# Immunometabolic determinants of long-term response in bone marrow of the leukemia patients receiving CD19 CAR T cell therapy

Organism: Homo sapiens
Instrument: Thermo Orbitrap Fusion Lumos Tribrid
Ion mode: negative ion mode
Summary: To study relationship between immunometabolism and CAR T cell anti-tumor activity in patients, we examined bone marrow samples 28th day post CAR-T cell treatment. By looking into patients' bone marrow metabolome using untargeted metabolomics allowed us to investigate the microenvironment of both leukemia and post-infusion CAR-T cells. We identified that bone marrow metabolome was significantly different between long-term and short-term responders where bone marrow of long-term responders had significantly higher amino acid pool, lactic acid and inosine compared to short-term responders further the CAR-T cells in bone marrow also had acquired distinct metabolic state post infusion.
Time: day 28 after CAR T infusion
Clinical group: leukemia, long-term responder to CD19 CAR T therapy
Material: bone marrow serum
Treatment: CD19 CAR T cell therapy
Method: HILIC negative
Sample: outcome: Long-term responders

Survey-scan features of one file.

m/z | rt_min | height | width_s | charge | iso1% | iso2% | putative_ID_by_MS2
285.207 | 1.16 | 1.8e6 | 2 | 1 | 15 | - |
309.207 | 1.16 | 1.7e6 | 2 | 1 | 22 | - |
357.051 | 1.16 | 1.6e6 | 4 | 1 | 13 | - | C12H13N4O7S-
319.192 | 1.16 | 1.5e6 | 2 | 1 | 25 | - |
130.944 | 1.20 | 1.4e6 | 3 | - | - | - |
231.022 | 1.21 | 2.3e6 | 2 | 1 | 14 | 32 | C13H8ClO2-
582.378 | 1.21 | 1.9e6 | 5 | 1 | 31 | - | LPC 18:0, C26H54NO7P [M+CH3COO]-
238.078 | 1.21 | 1.8e6 | 2 | 2 | 26 | - |
554.347 | 1.22 | 4.6e6 | 3 | 1 | 26 | 5 |
224.062 | 1.22 | 1.9e6 | 5 | 2 | 21 | - |
112.986 | 1.25 | 1.5e7 | 27 | - | - | - |
377.200 | 1.25 | 2.9e6 | 3 | 1 | 20 | - | C18H33O6S-
283.264 | 1.26 | 1.0e7 | 9 | 1 | 20 | 2 |
495.406 | 1.26 | 2.4e6 | 3 | 1 | 35 | - | C30H55O5-
158.061 | 1.26 | 2.4e6 | 6 | 1 | 12 | - |
311.223 | 1.26 | 1.6e6 | 2 | 1 | 14 | - |
559.473 | 1.26 | 1.6e6 | 4 | 1 | 33 | - |
383.153 | 1.27 | 4.6e6 | 4 | 1 | 21 | 3 |
557.458 | 1.27 | 3.4e6 | 4 | 1 | 39 | - |
359.208 | 1.29 | 3.0e7 | 3 | 1 | 21 | 3 | C18H31O7-
583.257 | 1.29 | 2.3e7 | 2 | 1 | 35 | 7 |
213.113 | 1.29 | 2.1e6 | 3 | - | - | - | C11H17O4-
238.078 | 1.30 | 6.2e6 | 3 | - | - | - |
425.364 | 1.30 | 3.8e6 | 3 | 1 | 28 | - |
575.469 | 1.30 | 2.0e6 | 6 | 1 | 40 | - | C36H63O5-
449.364 | 1.31 | 2.8e6 | 5 | 1 | 31 | - |
596.499 | 1.31 | 2.2e6 | 5 | - | - | - |
573.453 | 1.31 | 2.2e6 | 6 | 1 | 37 | - |
493.390 | 1.31 | 2.2e6 | 7 | 1 | 31 | - |
521.421 | 1.31 | 1.9e6 | 6 | 1 | 34 | - | C32H57O5-
539.432 | 1.32 | 6.6e6 | 3 | 1 | 33 | 6 | C32H59O6-
421.333 | 1.32 | 2.2e6 | 3 | 1 | 26 | - |
473.364 | 1.32 | 1.8e6 | 6 | 1 | 34 | - |
408.049 | 1.32 | 1.7e6 | 5 | 1 | 12 | - |
294.055 | 1.33 | 4.0e8 | 3 | 1 | 13 | 4 |
198.023 | 1.33 | 2.1e7 | 3 | 1 | 8 | 4 | C8H8NO3S-
447.348 | 1.33 | 5.0e6 | 5 | 1 | 31 | - |
589.119 | 1.33 | 2.1e6 | 3 | 1 | 26 | - |
134.061 | 1.33 | 1.9e6 | 3 | - | - | - |
357.051 | 1.34 | 2.1e7 | 6 | 1 | 14 | 4 | C12H13N4O7S-
445.333 | 1.34 | 1.6e7 | 3 | 1 | 29 | - | C28H45O4-
467.375 | 1.34 | 1.1e7 | 3 | 1 | 30 | 4 |
593.479 | 1.34 | 7.1e6 | 5 | 1 | 37 | - | C36H65O6-
595.495 | 1.34 | 5.8e6 | 5 | - | - | - | C36H67O6-
465.359 | 1.34 | 5.1e6 | 6 | 1 | 27 | - | C28H49O5-
391.286 | 1.34 | 4.2e6 | 4 | 1 | 29 | - |
413.201 | 1.34 | 2.2e6 | 4 | 1 | 28 | - |
443.317 | 1.34 | 2.0e6 | 3 | 1 | 28 | - |
419.317 | 1.34 | 1.5e6 | 5 | 1 | 34 | - |
491.375 | 1.35 | 3.0e6 | 5 | 1 | 37 | - | C30H51O5-
437.328 | 1.35 | 2.4e6 | 4 | 1 | 27 | - |
591.464 | 1.35 | 2.2e6 | 4 | 1 | 33 | - |
365.270 | 1.36 | 6.9e6 | 2 | 1 | 25 | - | C22H37O4-
463.343 | 1.36 | 4.3e6 | 6 | 1 | 29 | - | C28H47O5-
519.406 | 1.36 | 2.8e6 | 5 | 1 | 35 | - | C32H55O5-
461.328 | 1.36 | 1.6e6 | 6 | 1 | 31 | - |
435.312 | 1.36 | 1.4e6 | 6 | 1 | 31 | - |
293.176 | 1.37 | 7.8e6 | 6 | 1 | 19 | 2 |
511.401 | 1.37 | 2.2e6 | 6 | 1 | 31 | - |
236.105 | 1.37 | 2.0e6 | 6 | - | - | - |
221.155 | 1.37 | 1.6e6 | 6 | 1 | 15 | - |
517.390 | 1.38 | 3.4e6 | 6 | 1 | 35 | - |
341.270 | 1.38 | 2.5e6 | 3 | 1 | 19 | - |
509.385 | 1.38 | 1.4e6 | 5 | 1 | 34 | - |
238.078 | 1.39 | 1.4e7 | 3 | 2 | 24 | - |
537.416 | 1.39 | 1.2e7 | 4 | 1 | 35 | - | C32H57O6-
165.092 | 1.39 | 2.3e6 | 2 | - | - | - | C10H13O2-
439.343 | 1.39 | 1.6e6 | 9 | 1 | 29 | - |
327.254 | 1.39 | 1.5e6 | 3 | 1 | 22 | - |
170.074 | 1.40 | 5.2e6 | 2 | 1 | 14 | - |
169.066 | 1.40 | 3.4e6 | 2 | 1 | 13 | - |
489.359 | 1.40 | 2.8e6 | 7 | 1 | 32 | - |
339.254 | 1.40 | 2.3e6 | 4 | 1 | 25 | - |
171.012 | 1.40 | 2.0e6 | 2 | - | - | - |
185.097 | 1.40 | 1.7e6 | 2 | - | - | - |
287.994 | 1.41 | 2.1e7 | 253 | - | - | - |
313.239 | 1.41 | 9.6e6 | 2 | 1 | 18 | - |
337.239 | 1.41 | 2.1e6 | 3 | 1 | 23 | - |
171.103 | 1.41 | 2.1e6 | 5 | - | - | - |
373.187 | 1.41 | 1.9e6 | 3 | 1 | 21 | - |
441.359 | 1.41 | 1.7e6 | 3 | 1 | 29 | - |
299.259 | 1.41 | 1.6e6 | 2 | 1 | 26 | - |
351.254 | 1.41 | 1.6e6 | 4 | 1 | 26 | - |
535.401 | 1.41 | 1.6e6 | 6 | 1 | 33 | - |
325.239 | 1.41 | 1.4e6 | 4 | 1 | 23 | - |
485.385 | 1.41 | 1.4e6 | 3 | 1 | 35 | - |
268.040 | 1.42 | 1.0e7 | 2 | 1 | 11 | 4 | C10H10N3O4S-
481.354 | 1.42 | 2.2e6 | 3 | 1 | 29 | - |
215.165 | 1.42 | 2.1e6 | 2 | - | - | - |
483.370 | 1.42 | 2.0e6 | 4 | 1 | 36 | - |
335.223 | 1.42 | 1.5e6 | 6 | 1 | 21 | - |
241.181 | 1.42 | 1.4e6 | 2 | - | - | - |
271.228 | 1.43 | 7.5e6 | 3 | 1 | 18 | - | C16H31O3-
431.317 | 1.43 | 6.1e6 | 2 | 1 | 30 | - |
433.333 | 1.43 | 3.4e6 | 2 | 1 | 29 | - |
254.061 | 1.43 | 3.4e6 | 2 | - | - | - |
298.087 | 1.43 | 3.1e6 | 2 | - | - | - | C12H16N3O4S-
283.109 | 1.43 | 2.7e6 | 3 | 1 | 18 | - | C16H15N2O3-
299.223 | 1.43 | 1.5e6 | 5 | 1 | 19 | - |
311.223 | 1.44 | 1.2e7 | 7 | 1 | 20 | 2 |
333.207 | 1.46 | 3.9e6 | 5 | 1 | 21 | - | C20H29O4-
373.046 | 1.46 | 2.6e6 | 7 | 1 | 15 | 3 | C12H13N4O8S-
321.207 | 1.47 | 3.6e6 | 4 | 1 | 20 | - | C19H29O4-
309.207 | 1.49 | 4.4e6 | 8 | 1 | 20 | - |
185.093 | 1.49 | 1.9e6 | 3 | - | - | - | C8H13N2O3-
285.207 | 1.50 | 6.9e6 | 4 | 1 | 17 | - | C16H29O4-
242.176 | 1.50 | 1.5e6 | 8 | 1 | 17 | - | C13H24NO3-
179.057 | 1.51 | 4.7e6 | 3 | 1 | 7 | - |
319.191 | 1.53 | 5.4e6 | 4 | 1 | 20 | - | C19H27O4-
331.191 | 1.54 | 1.9e6 | 6 | 1 | 24 | - | C20H27O4-
283.191 | 1.56 | 3.5e6 | 5 | 1 | 16 | - |
231.022 | 1.59 | 5.7e6 | 3 | 1 | 13 | 32 | C13H8ClO2-
297.207 | 1.59 | 1.6e6 | 10 | 1 | 19 | - |
112.986 | 1.60 | 9.7e6 | 2 | - | - | - |
391.286 | 1.60 | 4.2e6 | 7 | 1 | 26 | 4 |
449.328 | 1.60 | 1.8e6 | 3 | 1 | 27 | - |
385.169 | 1.64 | 2.3e6 | 28 | - | - | - |
112.986 | 1.68 | 9.9e6 | 4 | - | - | - |
257.176 | 1.74 | 3.4e6 | 8 | 1 | 16 | - |
310.050 | 1.76 | 4.1e7 | 8 | 1 | 13 | 4 | C12H12N3O5S-
198.023 | 1.76 | 2.1e6 | 9 | 1 | 10 | 4 | C8H8NO3S-
112.986 | 1.81 | 1.0e7 | 6 | - | - | - |
144.045 | 1.81 | 3.8e6 | 29 | 1 | 10 | - | Indole-3-carboxaldehyde, C9H7NO [M-H]-
116.929 | 1.92 | 1.0e7 | 2 | - | - | - |
121.029 | 1.93 | 1.4e6 | 111 | 1 | 10 | - |
112.986 | 1.95 | 1.1e7 | 2 | - | - | - |
267.124 | 1.98 | 3.1e6 | 9 | 1 | 16 | - | C14H19O5-
129.056 | 2.03 | 4.9e7 | 34 | 1 | 0 | 1 |
130.059 | 2.03 | 3.4e6 | 18 | 1 | 2 | - |
112.986 | 2.06 | 1.1e7 | 2 | - | - | - |
111.020 | 2.06 | 1.4e6 | 9 | - | - | - | C4H3N2O2-
112.986 | 2.17 | 1.1e7 | 2 | - | - | - |
112.986 | 2.19 | 1.2e7 | 4 | - | - | - |
78.919 | 2.19 | 2.2e6 | 3 | - | - | - |
115.040 | 2.23 | 1.0e7 | 2 | - | - | - |
80.917 | 2.28 | 9.6e6 | 2 | - | - | - |
158.939 | 2.30 | 1.3e7 | 171 | - | - | - |
112.986 | 2.31 | 1.2e7 | 6 | - | - | - |
134.895 | 2.31 | 2.0e6 | 20 | - | - | - |
115.040 | 2.32 | 2.0e7 | 6 | - | - | - |
159.939 | 2.32 | 1.5e6 | 74 | 1 | 13 | - |
236.105 | 2.33 | 1.6e6 | 45 | - | - | - |
116.928 | 2.34 | 1.4e7 | 33 | 1 | 1 | 3 |
112.986 | 2.34 | 1.1e7 | 2 | - | - | - |
225.060 | 2.34 | 1.8e6 | 12 | - | - | - |
224.062 | 2.35 | 2.1e7 | 13 | 2 | 22 | - |
311.169 | 2.35 | 5.7e6 | 31 | 1 | 17 | - | C17H27O3S-
325.184 | 2.35 | 4.5e6 | 31 | 1 | 22 | 2 |
339.200 | 2.35 | 2.4e6 | 30 | 1 | 21 | 6 |
297.153 | 2.35 | 2.3e6 | 29 | - | - | - | C16H25O3S-
554.347 | 2.35 | 2.3e6 | 33 | - | - | - |
229.144 | 2.35 | 1.8e6 | 10 | - | - | - | C12H21O4-
117.929 | 2.35 | 1.7e6 | 65 | - | - | - |
80.917 | 2.40 | 3.4e7 | 7 | - | - | - |
115.040 | 2.43 | 2.4e7 | 9 | 1 | 6 | 1 |
80.917 | 2.45 | 3.6e7 | 12 | - | - | - |
78.919 | 2.45 | 3.4e7 | 19 | - | - | - |
115.040 | 2.49 | 1.8e7 | 2 | - | - | - |
239.093 | 2.49 | 1.1e7 | 12 | 1 | 13 | 1 | C12H15O5-
112.986 | 2.49 | 1.0e7 | 2 | - | - | - |
180.842 | 2.50 | 4.7e6 | 14 | - | - | - |
178.844 | 2.50 | 4.7e6 | 14 | - | - | - |
89.025 | 2.53 | 2.8e6 | 2 | - | - | - | C3H5O3-
116.929 | 2.61 | 7.5e6 | 2 | - | - | - |
89.024 | 2.62 | 3.2e6 | 4 | - | - | - | C3H5O3-
116.928 | 2.67 | 8.3e6 | 9 | - | - | - |
89.024 | 2.76 | 3.6e6 | 7 | - | - | - | C3H5O3-
116.928 | 2.79 | 7.1e6 | 19 | - | - | - |
89.024 | 2.80 | 3.5e6 | 4 | - | - | - | C3H5O3-
131.035 | 2.80 | 1.9e6 | 54 | - | - | - |
288.996 | 2.82 | 3.1e6 | 235 | - | - | - |
113.024 | 2.82 | 2.9e6 | 56 | - | - | - |
89.025 | 2.93 | 3.4e6 | 2 | - | - | - | C3H5O3-
117.056 | 2.97 | 2.5e6 | 15 | - | - | - |
117.056 | 3.04 | 3.0e6 | 3 | - | - | - |
116.929 | 3.08 | 6.0e6 | 2 | - | - | - |
165.056 | 3.09 | 1.8e6 | 24 | 1 | 11 | - | 3-phenyllactic acid, C9H10O3 [M-H]-
131.071 | 3.09 | 1.6e6 | 37 | - | - | - | C6H11O3-
112.986 | 3.17 | 1.0e7 | 2 | - | - | - |
112.986 | 3.25 | 1.0e7 | 2 | - | - | - |
89.024 | 3.26 | 3.1e6 | 4 | - | - | - | C3H5O3-
279.124 | 3.38 | 7.1e7 | 17 | 1 | 17 | 2 | C15H19O5-
112.986 | 3.40 | 1.1e7 | 2 | - | - | - |
151.040 | 3.40 | 6.3e6 | 19 | 1 | 9 | - | C8H7O3-
107.050 | 3.40 | 3.7e6 | 10 | 1 | 8 | - |
116.929 | 3.43 | 8.5e6 | 20 | - | - | - |
301.106 | 3.45 | 3.3e6 | 67 | 1 | 16 | - | C15H18NaO5-
112.986 | 3.48 | 1.0e7 | 2 | - | - | - |
116.929 | 3.52 | 9.4e6 | 50 | - | - | - |
117.056 | 3.78 | 2.8e7 | 35 | 1 | 0 | 1 | C5H9O3-
118.059 | 3.78 | 1.5e6 | 35 | 1 | 12 | - |
89.025 | 3.80 | 2.7e6 | 2 | - | - | - | C3H5O3-
122.084 | 3.86 | 2.7e6 | 28 | - | - | - |
112.052 | 3.92 | 3.3e6 | 4 | - | - | - |
87.009 | 3.93 | 4.2e6 | 5 | - | - | - | C3H3O3-
112.986 | 4.06 | 1.2e7 | 7 | - | - | - |
87.009 | 4.07 | 6.6e6 | 8 | - | - | - | C3H3O3-
361.125 | 4.10 | 2.7e6 | 17 | 1 | 17 | - |
112.986 | 4.18 | 1.1e7 | 13 | - | - | - |
244.066 | 4.21 | 4.1e6 | 18 | 1 | 12 | - |
279.039 | 4.23 | 5.6e6 | 20 | 1 | 9 | 31 |
303.083 | 4.23 | 2.0e6 | 17 | 1 | 12 | - |
243.062 | 4.26 | 4.0e7 | 18 | - | - | - | C9H11N2O6-
122.976 | 4.26 | 1.8e6 | 119 | - | - | - | C2H3O4S-
331.078 | 4.27 | 1.1e7 | 14 | 1 | 13 | 2 | C12H15N2O9-
306.058 | 4.27 | 4.0e6 | 20 | 1 | 9 | - |
116.929 | 4.28 | 8.6e6 | 2 | - | - | - |
112.052 | 4.29 | 1.8e7 | 22 | 1 | 4 | - |
245.078 | 4.30 | 3.6e6 | 19 | 1 | 9 | - |
135.031 | 4.42 | 2.3e7 | 19 | - | - | - | C5H3N4O-
112.986 | 4.47 | 1.1e7 | 13 | - | - | - |
204.067 | 4.52 | 1.8e6 | 30 | 1 | 13 | - | Indolelactic acid, C11H11NO3 [M-H]-
112.986 | 4.53 | 1.1e7 | 3 | - | - | - |
197.007 | 4.65 | 1.5e6 | 25 | 1 | 7 | - |
87.009 | 4.67 | 2.5e7 | 38 | 1 | 0 | 1 | C3H3O3-
582.342 | 4.70 | 1.4e6 | 26 | - | - | - |
112.986 | 4.72 | 1.1e7 | 27 | - | - | - |
141.017 | 4.93 | 2.0e6 | 131 | 1 | 5 | - | C4H6NaO4-
112.986 | 5.05 | 9.7e6 | 11 | - | - | - |
582.378 | 5.16 | 5.4e6 | 6 | 1 | 31 | 6 | LPC 18:0, C26H54NO7P [M+CH3COO]-
508.341 | 5.16 | 1.4e6 | 5 | 1 | 27 | 4 | C25H51NO7P-
425.182 | 5.17 | 3.5e6 | 12 | 1 | 22 | 4 |
580.362 | 5.19 | 3.0e6 | 5 | 1 | 32 | - | C28H55NO9P-
578.347 | 5.22 | 3.6e6 | 5 | 1 | 30 | - |
554.346 | 5.24 | 2.4e7 | 6 | 1 | 28 | 5 |
480.310 | 5.24 | 8.3e6 | 6 | 1 | 26 | 4 |
761.582 | 5.27 | 1.4e6 | 4 | 1 | 45 | 12 |
112.986 | 5.34 | 9.3e6 | 16 | - | - | - |
199.038 | 5.36 | 1.6e6 | 9 | 1 | 8 | 33 | C6H12ClO5-
452.279 | 5.37 | 1.7e6 | 7 | 1 | 25 | - | LPE 16:0, C21H44NO7P [M-H]-
223.082 | 5.38 | 2.9e7 | 14 | 1 | 9 | - |
163.061 | 5.38 | 6.0e6 | 14 | 1 | 7 | - | C6H11O5-
582.378 | 5.43 | 1.3e7 | 3 | 1 | 30 | 6 |
508.341 | 5.43 | 3.3e6 | 3 | 1 | 29 | 6 | C25H51NO7P-
602.347 | 5.43 | 2.1e6 | 4 | 1 | 35 | - |
580.362 | 5.45 | 9.0e6 | 3 | 1 | 30 | - | C28H55NO9P-
506.325 | 5.45 | 2.5e6 | 3 | 1 | 30 | - |
578.347 | 5.47 | 1.2e7 | 3 | 1 | 30 | - |
504.310 | 5.47 | 3.4e6 | 3 | 1 | 30 | - | C25H47NO7P-
554.347 | 5.48 | 8.5e7 | 2 | 1 | 28 | 6 |
480.310 | 5.48 | 3.0e7 | 2 | 1 | 26 | 4 |
112.986 | 5.48 | 9.0e6 | 25 | - | - | - |
109.041 | 5.48 | 3.2e6 | 23 | 1 | 5 | - | C5H5N2O-
73.029 | 5.48 | 1.7e6 | 148 | 1 | 4 | - |
267.108 | 5.48 | 1.6e6 | 7 | 1 | 10 | - | C10H19O8-
116.928 | 5.52 | 2.7e6 | 3 | - | - | - |
151.026 | 5.53 | 1.1e7 | 6 | 1 | 6 | - |
524.279 | 5.54 | 4.2e6 | 2 | 1 | 29 | - | LPE 22:6, C27H44NO7P [M-H]-
109.041 | 5.55 | 2.2e6 | 9 | - | - | - | C5H5N2O-
500.279 | 5.55 | 2.1e6 | 3 | 1 | 27 | - |
449.255 | 5.56 | 4.6e6 | 2 | 1 | 27 | 5 |
478.294 | 5.57 | 2.3e6 | 2 | 1 | 23 | - | LPE 18:1, C23H46NO7P [M-H]-
476.279 | 5.58 | 3.9e6 | 2 | 1 | 26 | - | LPE 18:2, C23H44NO7P [M-H]-
452.279 | 5.59 | 6.1e6 | 3 | 1 | 23 | 3 | LPE 16:0, C21H44NO7P [M-H]-
103.040 | 5.67 | 1.3e7 | 15 | 1 | 5 | 1 | C4H7O3-
116.928 | 5.69 | 3.3e6 | 11 | - | - | - |
254.623 | 5.69 | 1.4e6 | 2 | 2 | 30 | - |
224.079 | 5.71 | 1.8e6 | 5 | 1 | 8 | - | Acyclovir, C8H11N5O3 [M-H]-
116.928 | 5.72 | 3.2e6 | 4 | - | - | - |
89.025 | 5.72 | 2.1e6 | 2 | - | - | - | C3H5O3-
448.307 | 5.75 | 4.1e6 | 2 | 1 | 26 | 5 |
116.929 | 5.78 | 1.4e6 | 2 | - | - | - |
222.135 | 5.79 | 1.7e6 | 4 | 1 | 10 | - |
116.929 | 5.84 | 3.1e6 | 4 | - | - | - |
181.051 | 5.85 | 4.6e6 | 3 | 1 | 10 | - | C9H9O4-
197.808 | 5.85 | 1.9e6 | 3 | 1 | 2 | 45 |
195.811 | 5.85 | 1.6e6 | 3 | 1 | 2 | - |
92.928 | 5.85 | 1.5e6 | 2 | - | - | - |
134.895 | 5.85 | 1.6e7 | 4 | 1 | 0 | 34 |
135.895 | 5.85 | 1.9e6 | 4 | 1 | 9 | 32 |
92.928 | 5.86 | 1.6e6 | 4 | - | - | - |
89.025 | 5.89 | 2.1e6 | 2 | - | - | - | C3H5O3-
89.024 | 6.08 | 6.6e6 | 6 | - | - | - | C3H5O3-
428.077 | 6.10 | 3.6e6 | 3 | 1 | 17 | 2 |
263.104 | 6.11 | 5.5e6 | 2 | 1 | 14 | 1 | Phenylacetylglutamine, C13H16N2O4 [M-H]-
158.939 | 6.11 | 1.6e6 | 14 | - | - | - |
112.986 | 6.15 | 5.0e6 | 2 | - | - | - |
428.077 | 6.18 | 7.5e6 | 3 | 1 | 17 | 3 |
263.104 | 6.18 | 3.4e6 | 3 | 1 | 14 | - | Phenylacetylglutamine, C13H16N2O4 [M-H]-
92.928 | 6.19 | 1.6e6 | 7 | - | - | - |
134.895 | 6.26 | 3.3e7 | 14 | 1 | 0 | 35 |
135.895 | 6.26 | 3.7e6 | 13 | 1 | 8 | 32 |
132.900 | 6.26 | 1.7e6 | 13 | - | - | - |
153.869 | 6.26 | 1.4e6 | 12 | - | - | - |
92.928 | 6.28 | 1.8e6 | 14 | - | - | - |
197.808 | 6.31 | 3.5e6 | 18 | 1 | 3 | 47 |
195.811 | 6.31 | 2.7e6 | 17 | - | - | - |
243.062 | 6.32 | 1.1e7 | 3 | 1 | 10 | 1 |
89.024 | 6.33 | 2.2e8 | 2 | 1 | 0 | 1 | C3H5O3-
243.968 | 6.33 | 3.4e6 | 5 | 1 | 9 | 2 |
187.042 | 6.33 | 3.3e6 | 5 | 1 | 7 | - |
90.027 | 6.35 | 9.3e6 | 2 | 1 | 1 | 1 |
89.024 | 6.36 | 2.3e8 | 3 | 1 | 0 | 1 | C3H5O3-
90.027 | 6.36 | 8.7e6 | 5 | 1 | 1 | 1 |
256.059 | 6.40 | 1.4e6 | 6 | 1 | 9 | 33 |
116.929 | 6.43 | 4.7e6 | 21 | - | - | - |
218.103 | 6.47 | 1.4e6 | 2 | 1 | 10 | - | pantothenic acid, C9H17NO5 [M-H]-
130.051 | 6.49 | 2.3e6 | 3 | 1 | 5 | - | C5H8NO3-
165.075 | 6.50 | 2.0e7 | 5 | 1 | 8 | - |
164.072 | 6.50 | 1.9e7 | 5 | - | - | - |
112.986 | 6.50 | 4.7e6 | 2 | - | - | - |
434.045 | 6.51 | 2.2e8 | 3 | 1 | 18 | 9 |
203.083 | 6.51 | 2.8e6 | 4 | 1 | 14 | - | Tryptophan, C11H12N2O2 [M-H]-
189.041 | 6.53 | 1.5e6 | 4 | 1 | 8 | - |
119.035 | 6.54 | 3.0e6 | 5 | 1 | 5 | - |
287.994 | 6.55 | 4.9e6 | 22 | 1 | 13 | 2 |
158.939 | 6.55 | 2.1e6 | 25 | 1 | 2 | 3 |
134.895 | 6.56 | 9.9e6 | 4 | - | - | - |
112.986 | 6.56 | 4.9e6 | 2 | - | - | - |
136.892 | 6.56 | 3.2e6 | 4 | - | - | - |
215.033 | 6.56 | 2.1e6 | 4 | - | - | - |
477.138 | 6.57 | 1.5e6 | 2 | 1 | 23 | 4 | C21H26NaO11-
455.156 | 6.58 | 2.2e7 | 4 | 1 | 24 | 4 |
116.929 | 6.58 | 3.0e6 | 8 | - | - | - |
255.087 | 6.58 | 2.6e6 | 3 | 1 | 12 | - | C12H15O6-
130.087 | 6.59 | 1.2e7 | 5 | 1 | 0 | - | C6H12NO2-
103.004 | 6.59 | 3.4e6 | 2 | 1 | 3 | - |
104.010 | 6.60 | 1.5e6 | 2 | - | - | - |
434.045 | 6.61 | 1.2e8 | 3 | 1 | 18 | 9 |
456.027 | 6.63 | 3.5e6 | 5 | 1 | 14 | 9 |
134.895 | 6.65 | 5.8e6 | 8 | - | - | - |
215.033 | 6.65 | 2.6e6 | 11 | 1 | 7 | 31 |
136.892 | 6.65 | 1.9e6 | 9 | - | - | - |
112.986 | 6.66 | 5.1e6 | 2 | - | - | - |
116.928 | 6.77 | 4.0e6 | 11 | - | - | - |
112.986 | 6.78 | 6.1e6 | 11 | 1 | 2 | - |
455.156 | 6.79 | 7.5e6 | 2 | 1 | 24 | 4 | C21H27O11-
477.138 | 6.79 | 1.8e6 | 3 | 1 | 24 | 4 | C21H26NaO11-
89.024 | 6.82 | 1.4e7 | 5 | - | - | - | C3H5O3-
156.991 | 6.87 | 1.3e8 | 5 | 1 | 4 | 8 |
352.945 | 6.87 | 1.3e7 | 4 | 1 | 9 | 21 |
450.922 | 6.87 | 6.8e6 | 4 | 1 | 10 | 28 |
254.968 | 6.87 | 5.3e6 | 4 | 1 | 6 | 14 |
548.900 | 6.87 | 1.7e6 | 4 | 1 | 14 | 41 |
89.025 | 6.95 | 1.2e7 | 2 | - | - | - | C3H5O3-
112.986 | 6.97 | 5.1e6 | 2 | - | - | - |
148.044 | 6.97 | 3.0e6 | 5 | 1 | 5 | 4 |
89.024 | 7.05 | 1.3e7 | 9 | - | - | - | C3H5O3-
112.986 | 7.08 | 6.2e6 | 17 | 1 | 2 | - |
116.928 | 7.08 | 1.5e6 | 13 | - | - | - |
116.035 | 7.13 | 1.5e6 | 3 | 1 | 4 | - |
126.020 | 7.15 | 1.4e6 | 4 | - | - | - | C5H4NO3-
113.024 | 7.16 | 2.5e6 | 4 | - | - | - |
144.030 | 7.17 | 1.4e6 | 6 | 1 | 5 | - | C5H6NO4-
89.024 | 7.18 | 1.8e7 | 7 | - | - | - | C3H5O3-
215.033 | 7.19 | 1.7e7 | 8 | 1 | 7 | 34 |
287.994 | 7.19 | 3.8e6 | 7 | 1 | 13 | 3 |
71.014 | 7.19 | 1.5e6 | 2 | 1 | 6 | - |
242.052 | 7.20 | 2.9e6 | 8 | 1 | 6 | - |
146.082 | 7.20 | 2.3e6 | 4 | 1 | 6 | - | C6H12NO3-
269.088 | 7.20 | 2.0e6 | 7 | 1 | 11 | - | C9H17O9-
71.014 | 7.21 | 3.1e6 | 4 | 1 | 3 | - |
89.024 | 7.23 | 2.3e7 | 8 | 1 | 0 | - | C3H5O3-
116.072 | 7.23 | 1.0e7 | 5 | 1 | 5 | - | C5H10NO2-
119.035 | 7.23 | 4.0e6 | 9 | - | - | - |
124.122 | 7.24 | 4.4e7 | 4 | 1 | 0 | 1 |
179.056 | 7.24 | 2.1e7 | 13 | 1 | 7 | - |
304.185 | 7.24 | 9.5e6 | 4 | 1 | 11 | 2 |
113.024 | 7.24 | 7.2e6 | 8 | 1 | 6 | - |
101.024 | 7.24 | 5.0e6 | 5 | 1 | 0 | 1 | C4H5O3-
143.035 | 7.24 | 4.6e6 | 5 | 1 | 6 | 1 |
161.046 | 7.24 | 4.4e6 | 13 | 1 | 6 | 1 |
125.125 | 7.24 | 2.5e6 | 5 | 1 | 11 | - |
296.135 | 7.24 | 1.8e6 | 5 | 1 | 12 | - | C11H22NO8-
131.035 | 7.24 | 1.5e6 | 9 | 1 | 5 | - |
71.014 | 7.25 | 2.8e6 | 11 | 1 | 4 | - |
124.122 | 7.26 | 2.7e7 | 2 | 1 | 0 | 1 |
206.125 | 7.26 | 1.4e7 | 3 | 1 | 7 | 1 |
370.131 | 7.26 | 2.8e6 | 3 | 1 | 13 | - |
288.128 | 7.26 | 2.5e6 | 3 | 1 | 10 | - |
452.135 | 7.26 | 2.2e6 | 3 | 1 | 14 | - |
198.075 | 7.26 | 1.8e6 | 3 | - | - | - |
239.077 | 7.29 | 3.2e6 | 13 | - | - | - | C8H15O8-
141.022 | 7.30 | 1.2e7 | 2 | - | - | - |
141.010 | 7.31 | 3.5e6 | 3 | - | - | - |
171.028 | 7.31 | 2.3e6 | 8 | 1 | 8 | - |
143.021 | 7.32 | 4.8e6 | 5 | 1 | 6 | - |
389.031 | 7.32 | 4.7e6 | 6 | 1 | 10 | - |
127.001 | 7.32 | 3.0e6 | 5 | - | - | - |
305.002 | 7.32 | 1.7e6 | 6 | - | - | - |
291.008 | 7.32 | 1.5e6 | 7 | 1 | 9 | - |
182.032 | 7.34 | 5.0e6 | 2 | - | - | - | C5H4N5O3-
101.024 | 7.34 | 2.2e6 | 2 | - | - | - |
141.017 | 7.35 | 6.4e8 | 8 | 1 | 5 | 1 |
305.023 | 7.35 | 2.3e8 | 7 | 1 | 9 | 2 |
387.026 | 7.35 | 1.9e8 | 6 | 1 | 11 | - |
469.029 | 7.35 | 1.0e8 | 6 | 1 | 13 | 3 |
223.020 | 7.35 | 9.4e7 | 7 | 1 | 7 | 1 |
551.033 | 7.35 | 4.9e7 | 6 | 1 | 15 | 3 |
633.036 | 7.35 | 2.1e7 | 6 | 1 | 16 | 4 |
715.039 | 7.35 | 1.1e7 | 5 | 1 | 19 | 5 |
797.042 | 7.35 | 2.9e6 | 5 | 1 | 21 | - |
373.010 | 7.35 | 1.6e6 | 6 | - | - | - |
113.025 | 7.36 | 4.7e6 | 4 | - | - | - | C5H5O3-
124.007 | 7.36 | 4.6e6 | 2 | - | - | - | C2H7NO3S [M-H]-
206.010 | 7.36 | 1.6e6 | 2 | - | - | - |
119.035 | 7.37 | 3.5e6 | 6 | 1 | 5 | - |
321.080 | 7.37 | 1.5e6 | 10 | - | - | - |
101.024 | 7.38 | 2.6e6 | 3 | - | - | - |
128.035 | 7.45 | 4.7e6 | 4 | 1 | 5 | - | C5H6NO3-
